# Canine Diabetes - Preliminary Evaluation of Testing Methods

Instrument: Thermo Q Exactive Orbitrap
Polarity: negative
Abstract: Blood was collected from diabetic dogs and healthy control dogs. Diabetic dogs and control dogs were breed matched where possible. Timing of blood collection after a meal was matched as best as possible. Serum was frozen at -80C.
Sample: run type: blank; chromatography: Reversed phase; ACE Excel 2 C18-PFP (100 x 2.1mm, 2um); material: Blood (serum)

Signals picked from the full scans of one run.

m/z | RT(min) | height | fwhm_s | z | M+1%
879.595 | 16.32 | 2.0e5 | 124 | - | -
117.063 | 16.32 | 4.8e4 | 2 | - | -
116.798 | 16.32 | 4.0e4 | 2 | - | -
264.859 | 16.32 | 4.6e4 | 6 | - | -
431.195 | 16.33 | 3.2e4 | 5 | - | -
80.025 | 16.33 | 3.2e4 | 2 | - | -
240.060 | 16.33 | 3.3e4 | 3 | - | -
127.015 | 16.34 | 4.1e4 | 32 | - | -
147.067 | 16.35 | 9.6e4 | 1 | - | -
186.078 | 16.35 | 7.0e4 | 1 | - | -
144.057 | 16.35 | 5.1e4 | 2 | - | -
198.078 | 16.35 | 5.1e4 | 1 | - | -
210.078 | 16.35 | 3.2e4 | 1 | - | -
99.925 | 16.35 | 2.6e5 | 5 | - | -
92.007 | 16.35 | 1.8e5 | 19 | - | -
116.795 | 16.37 | 6.0e4 | 2 | - | -
175.062 | 16.37 | 5.5e4 | 4 | - | -
196.972 | 16.37 | 4.3e4 | 3 | - | -
116.962 | 16.38 | 1.4e5 | 4 | - | -
104.025 | 16.38 | 7.8e4 | 6 | - | -
155.036 | 16.38 | 3.7e4 | 2 | - | -
198.078 | 16.38 | 3.7e4 | 3 | - | -
111.020 | 16.38 | 3.3e4 | 3 | - | -
113.035 | 16.39 | 3.8e4 | 2 | - | -
127.051 | 16.39 | 3.7e4 | 4 | - | -
125.900 | 16.41 | 1.4e5 | 76 | - | -
221.800 | 16.42 | 4.1e4 | 10 | - | -
99.925 | 16.42 | 2.6e5 | 2 | - | -
222.847 | 16.43 | 3.2e4 | 1 | - | -
198.078 | 16.43 | 4.5e4 | 1 | - | -
155.036 | 16.43 | 4.3e4 | 1 | - | -
538.127 | 16.43 | 3.8e4 | 27 | - | -
116.794 | 16.43 | 3.7e4 | 1 | - | -
159.031 | 16.43 | 3.2e4 | 2 | - | -
117.061 | 16.43 | 6.6e4 | 1 | - | -
116.895 | 16.44 | 1.3e5 | 4 | - | -
116.798 | 16.44 | 3.4e4 | 1 | - | -
99.925 | 16.45 | 2.4e5 | 2 | - | -
90.009 | 16.45 | 9.6e4 | 2 | - | -
80.025 | 16.45 | 4.2e4 | 2 | - | -
923.582 | 16.46 | 4.1e4 | 21 | - | -
194.974 | 16.47 | 9.7e4 | 2 | - | -
196.972 | 16.47 | 4.5e4 | 1 | - | -
203.939 | 16.47 | 2.5e5 | 45 | - | -
123.902 | 16.47 | 2.0e5 | 69 | - | -
186.078 | 16.47 | 6.7e4 | 1 | - | -
175.062 | 16.47 | 5.9e4 | 1 | - | -
150.067 | 16.47 | 5.8e4 | 1 | - | -
134.072 | 16.47 | 4.8e4 | 1 | - | -
184.063 | 16.47 | 4.7e4 | 1 | - | -
160.063 | 16.47 | 4.0e4 | 1 | - | -
198.078 | 16.47 | 3.9e4 | 1 | - | -
144.057 | 16.47 | 3.8e4 | 1 | - | -
161.047 | 16.47 | 3.8e4 | 1 | - | -
80.025 | 16.47 | 3.7e4 | 1 | - | -
167.037 | 16.47 | 3.7e4 | 1 | - | -
189.078 | 16.47 | 3.7e4 | 4 | - | -
82.029 | 16.47 | 3.6e4 | 1 | - | -
155.036 | 16.47 | 3.5e4 | 1 | - | -
164.047 | 16.47 | 3.4e4 | 1 | - | -
190.073 | 16.47 | 3.3e4 | 4 | - | -
113.035 | 16.47 | 3.2e4 | 1 | - | -
177.078 | 16.47 | 3.2e4 | 1 | - | -
99.925 | 16.48 | 2.6e5 | 2 | - | -
117.061 | 16.48 | 6.1e4 | 1 | - | -
116.798 | 16.48 | 3.2e4 | 1 | - | -
112.999 | 16.49 | 1.0e5 | 2 | - | -
116.895 | 16.49 | 1.4e5 | 7 | - | -
116.961 | 16.51 | 1.2e5 | 2 | 1 | 13
99.925 | 16.51 | 2.5e5 | 1 | - | -
93.020 | 16.52 | 4.1e4 | 2 | - | -
205.937 | 16.53 | 1.9e5 | 45 | - | -
150.067 | 16.53 | 6.8e4 | 2 | - | -
173.083 | 16.53 | 3.5e4 | 3 | - | -
155.036 | 16.53 | 3.4e4 | 2 | - | -
82.029 | 16.54 | 3.4e4 | 3 | - | -
177.078 | 16.54 | 3.2e4 | 7 | - | -
116.795 | 16.55 | 6.6e4 | 3 | - | -
117.060 | 16.55 | 9.2e4 | 3 | - | -
112.999 | 16.55 | 9.2e4 | 2 | - | -
90.009 | 16.55 | 6.2e4 | 3 | - | -
116.799 | 16.55 | 4.4e4 | 2 | - | -
161.047 | 16.57 | 4.5e4 | 3 | - | -
125.036 | 16.57 | 4.1e4 | 9 | - | -
172.063 | 16.57 | 6.1e4 | 7 | - | -
99.925 | 16.58 | 2.6e5 | 2 | - | -
147.067 | 16.59 | 7.9e4 | 1 | - | -
123.056 | 16.59 | 7.4e4 | 7 | - | -
175.062 | 16.59 | 6.6e4 | 2 | - | -
766.537 | 16.59 | 5.9e4 | 3 | - | -
144.057 | 16.59 | 4.9e4 | 3 | - | -
155.036 | 16.59 | 4.3e4 | 3 | - | -
135.031 | 16.59 | 4.2e4 | 2 | - | -
196.972 | 16.59 | 4.2e4 | 7 | - | -
207.935 | 16.59 | 3.9e4 | 7 | - | -
162.067 | 16.59 | 3.7e4 | 1 | - | -
160.063 | 16.59 | 3.6e4 | 2 | - | -
187.062 | 16.59 | 3.5e4 | 3 | - | -
134.072 | 16.60 | 6.2e4 | 6 | - | -
121.041 | 16.60 | 3.9e4 | 3 | - | -
